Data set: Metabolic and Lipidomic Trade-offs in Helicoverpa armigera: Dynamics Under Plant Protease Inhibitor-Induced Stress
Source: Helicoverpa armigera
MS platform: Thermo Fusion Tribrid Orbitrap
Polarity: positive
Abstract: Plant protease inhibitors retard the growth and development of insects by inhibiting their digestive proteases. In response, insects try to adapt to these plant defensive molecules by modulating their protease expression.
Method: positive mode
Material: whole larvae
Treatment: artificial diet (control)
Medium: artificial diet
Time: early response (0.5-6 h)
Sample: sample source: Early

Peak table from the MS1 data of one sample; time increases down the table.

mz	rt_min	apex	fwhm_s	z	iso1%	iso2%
669.4701	8.62	1.0e6	17	1	39	-
816.5753	8.62	8.7e5	22	1	48	-
955.5697	8.62	6.9e5	11	1	61	29
729.5392	8.62	3.6e5	15	1	55	-
429.3727	8.62	2.6e5	11	-	-	-
961.6515	8.62	2.5e5	9	1	41	-
730.5021	8.62	2.4e5	22	1	42	-
756.5553	8.62	1.4e5	22	-	-	-
586.5406	8.62	1.3e5	17	-	-	-
898.5447	8.62	1.1e5	20	1	43	-
322.3103	8.62	9.7e4	11	-	-	-
1007.5838	8.62	5.6e4	9	-	-	-
811.5472	8.62	4.4e4	26	-	-	-
766.4653	8.65	2.0e5	22	1	51	-
766.7074	8.65	1.2e5	9	1	64	-
657.4820	8.65	1.0e5	13	1	61	35
585.5930	8.65	7.1e4	15	-	-	-
595.4333	8.65	5.3e4	20	-	-	-
819.5083	8.65	4.5e4	17	-	-	-
635.4996	8.68	9.6e5	15	1	42	8
714.5071	8.68	2.3e5	22	1	47	-
651.5197	8.68	1.8e5	24	1	32	-
395.3671	8.68	1.5e5	11	1	31	-
774.5283	8.68	9.4e4	28	-	-	-
379.2590	8.68	7.8e4	11	-	-	-
393.3724	8.68	6.9e4	13	-	-	-
683.5473	8.68	6.1e4	26	-	-	-
702.2140	8.68	4.8e4	11	-	-	-
746.0096	8.68	4.7e4	18	-	-	-
685.4443	8.68	4.4e4	22	-	-	-
874.5445	8.71	5.2e5	18	1	56	-
647.5120	8.71	3.8e5	17	-	-	-
768.5131	8.71	2.8e5	9	1	55	-
431.1610	8.71	1.4e5	11	-	-	-
431.1929	8.71	6.2e4	15	-	-	-
431.2010	8.71	6.1e4	13	-	-	-
431.1547	8.71	5.6e4	9	-	-	-
767.5214	8.71	5.6e4	18	2	78	-
597.4880	8.71	4.6e4	18	-	-	-
756.5178	8.74	8.2e5	20	1	45	-
683.4977	8.74	1.0e5	17	1	56	-
508.4575	8.74	5.6e4	30	-	-	-
789.5333	8.74	5.5e4	17	2	100	-
778.4999	8.74	5.0e4	33	-	-	-
415.1473	8.74	4.5e4	11	-	-	-
995.6805	8.74	4.4e4	30	1	72	-
661.5154	8.78	8.0e5	18	1	50	-
580.4574	8.78	6.1e4	15	-	-	-
888.5345	8.78	5.9e4	15	-	-	-
806.4968	8.78	5.4e4	20	-	-	-
423.2852	8.81	5.2e4	17	-	-	-
574.3773	8.84	8.0e5	15	1	32	-
441.2974	8.84	4.8e5	33	1	28	-
510.4882	8.84	1.5e5	28	1	37	-
596.4522	8.84	1.1e5	11	-	-	-
707.4976	8.84	9.5e4	15	1	48	-
723.4947	8.84	6.8e4	18	-	-	-
745.5071	8.84	6.3e4	22	-	-	-
601.3147	8.84	4.8e4	13	-	-	-
740.5228	8.87	1.0e6	17	1	45	13
685.5156	8.87	6.9e5	13	1	45	-
468.4775	8.87	3.0e5	15	1	37	-
405.2746	8.87	2.7e5	11	1	20	-
591.4040	8.87	1.7e5	11	1	33	-
757.5480	8.87	7.8e4	13	-	-	-
265.2525	8.87	7.1e4	15	-	-	-
419.3155	8.90	7.7e5	31	1	28	-
297.2786	8.90	3.8e5	15	1	19	-
690.5501	8.90	3.8e5	11	1	28	-
784.4913	8.90	3.6e5	11	1	57	-
826.5385	8.90	2.0e5	13	1	61	17
579.4994	8.90	1.9e5	20	-	-	-
612.4475	8.90	1.1e5	11	-	-	-
782.4975	8.90	8.5e4	11	-	-	-
365.3777	8.90	8.0e4	17	-	-	-
558.3826	8.90	7.5e4	11	-	-	-
618.5457	8.90	7.0e4	7	-	-	-
617.4028	8.90	6.2e4	13	-	-	-
975.6540	8.90	5.9e4	37	-	-	-
762.5046	8.90	5.4e4	20	-	-	-
464.4307	8.90	5.0e4	30	-	-	-
403.3545	8.93	7.4e5	15	1	28	-
398.3991	8.93	4.5e5	13	1	24	-
536.5039	8.93	2.4e5	13	1	34	-
393.3362	8.93	1.8e5	15	1	21	-
659.5132	8.93	1.0e5	24	-	-	-
447.3468	8.93	9.7e4	33	1	34	-
681.4289	8.93	5.0e4	26	-	-	-
468.3895	8.93	4.8e4	43	-	-	-
322.2950	8.93	4.7e4	44	-	-	-
658.5259	8.93	4.6e4	15	-	-	-
701.4817	8.93	4.3e4	30	2	110	-
586.5042	8.96	9.7e5	22	1	42	8
551.4671	8.96	4.6e5	56	1	36	-
731.4944	8.96	4.0e5	13	1	47	11
936.6200	8.96	1.6e5	9	1	59	-
799.4829	8.96	1.6e5	15	1	49	-
607.4936	8.96	1.1e5	20	-	-	-
867.4698	8.96	9.8e4	15	-	-	-
399.3470	8.96	9.2e4	28	-	-	-
935.4576	8.96	6.9e4	15	-	-	-
419.3283	8.96	5.9e4	9	-	-	-
571.4937	8.96	5.1e4	15	-	-	-
786.5286	8.99	1.8e5	9	1	49	-
398.3448	8.99	1.2e5	11	-	-	-
778.5598	8.99	8.8e4	11	1	41	-
970.6981	8.99	8.1e4	48	-	-	-
789.4532	8.99	6.2e4	15	-	-	-
837.6283	8.99	4.9e4	31	-	-	-
745.5861	8.99	4.6e4	7	-	-	-
403.3780	8.99	4.5e4	19	-	-	-
979.6850	9.02	3.5e5	56	1	55	-
597.5092	9.02	1.4e5	19	1	38	-
500.4673	9.02	9.6e4	28	-	-	-
365.3048	9.02	7.6e4	13	-	-	-
748.5464	9.02	7.0e4	30	-	-	-
941.5754	9.02	6.7e4	9	-	-	-
646.5042	9.02	6.6e4	19	-	-	-
429.3363	9.02	5.8e4	11	-	-	-
976.6562	9.02	4.9e4	24	-	-	-
679.4675	9.02	4.7e4	30	2	79	-
710.4782	9.02	4.5e4	7	-	-	-
802.5385	9.05	9.1e5	15	1	47	14
752.5227	9.05	6.2e5	17	1	45	13
820.6070	9.05	3.2e5	15	1	54	16
689.4756	9.05	2.4e5	35	-	-	-
760.4918	9.05	1.7e5	13	1	52	-
716.5676	9.05	1.5e5	13	1	36	-
651.4597	9.05	1.0e5	17	1	43	-
644.5361	9.05	7.9e4	15	-	-	-
761.5534	9.05	6.9e4	41	-	-	-
420.4046	9.05	6.5e4	28	-	-	-
707.4450	9.05	5.6e4	30	-	-	-
488.3945	9.08	1.3e5	15	-	-	-
639.4575	9.08	1.1e5	34	-	-	-
493.3499	9.08	7.1e4	15	-	-	-
811.5697	9.08	6.0e4	24	-	-	-
842.5880	9.08	4.5e4	13	-	-	-
498.4880	9.11	6.4e5	19	1	33	7
569.4777	9.11	1.0e5	17	-	-	-
547.5196	9.11	5.7e4	11	-	-	-
824.5209	9.11	4.7e4	13	-	-	-
702.8638	9.11	4.3e4	58	-	-	-
507.4407	9.15	7.0e4	30	-	-	-
664.4621	9.15	5.3e4	43	-	-	-
505.2899	9.18	1.4e5	11	-	-	-
610.4679	9.18	9.0e4	13	-	-	-
354.3728	9.18	8.4e4	19	-	-	-
599.4284	9.18	8.3e4	19	-	-	-
563.4674	9.18	6.7e4	17	-	-	-
579.4615	9.18	6.4e4	21	-	-	-
359.3518	9.18	6.1e4	26	-	-	-
522.3166	9.18	5.6e4	7	-	-	-
806.6126	9.18	5.2e4	26	-	-	-
640.4614	9.18	5.0e4	24	-	-	-
633.4494	9.18	4.9e4	22	-	-	-
617.4753	9.21	1.2e6	32	1	37	-
407.3881	9.21	5.3e5	15	1	28	-
742.5831	9.21	3.2e5	13	1	36	-
637.5152	9.21	3.0e5	28	1	43	-
649.5153	9.21	1.6e5	17	1	43	-
424.4147	9.21	1.5e5	13	1	28	-
758.4735	9.21	1.4e5	13	1	58	-
747.5385	9.21	1.2e5	15	-	-	-
667.4158	9.21	1.1e5	11	-	-	-
786.5653	9.21	8.7e4	28	-	-	-
780.4553	9.21	7.1e4	13	-	-	-
507.4031	9.21	6.0e4	17	-	-	-
792.5756	9.21	5.8e4	13	-	-	-
525.4514	9.21	4.6e4	9	-	-	-
640.5149	9.24	1.2e6	17	1	39	-
407.3670	9.24	5.6e5	11	1	34	-
429.3702	9.24	2.0e5	13	1	30	-
595.4933	9.24	1.4e5	21	1	48	-
606.4807	9.24	1.4e5	43	-	-	-
442.4042	9.24	1.3e5	11	-	-	-
623.4877	9.24	1.2e5	15	1	38	-
690.4790	9.24	1.0e5	43	-	-	-
516.4410	9.24	7.9e4	9	-	-	-
770.5334	9.24	6.3e4	19	-	-	-
696.5775	9.24	5.9e4	36	-	-	-
489.8161	9.24	5.3e4	39	-	-	-
778.4964	9.24	5.3e4	11	-	-	-
353.2321	9.24	4.9e4	126	-	-	-
758.5335	9.27	8.6e5	17	1	44	-
523.3548	9.27	5.4e5	11	1	36	-
974.7295	9.27	3.6e5	60	1	64	-
530.4568	9.27	3.1e5	13	1	40	-
529.4363	9.27	2.7e5	11	1	38	-
540.4264	9.27	2.6e5	15	1	38	-
661.4445	9.27	1.1e5	19	1	52	-
780.5170	9.27	8.4e4	28	-	-	-
830.5542	9.27	4.8e4	21	-	-	-
352.8973	9.27	4.3e4	22	-	-	-
702.5071	9.30	6.6e5	17	1	42	12
800.5212	9.30	5.8e5	15	1	48	-
972.7136	9.30	2.9e5	43	1	60	-
977.6697	9.30	2.1e5	38	1	60	-
590.4772	9.30	2.0e5	28	-	-	-
695.5569	9.30	1.9e5	45	1	44	-
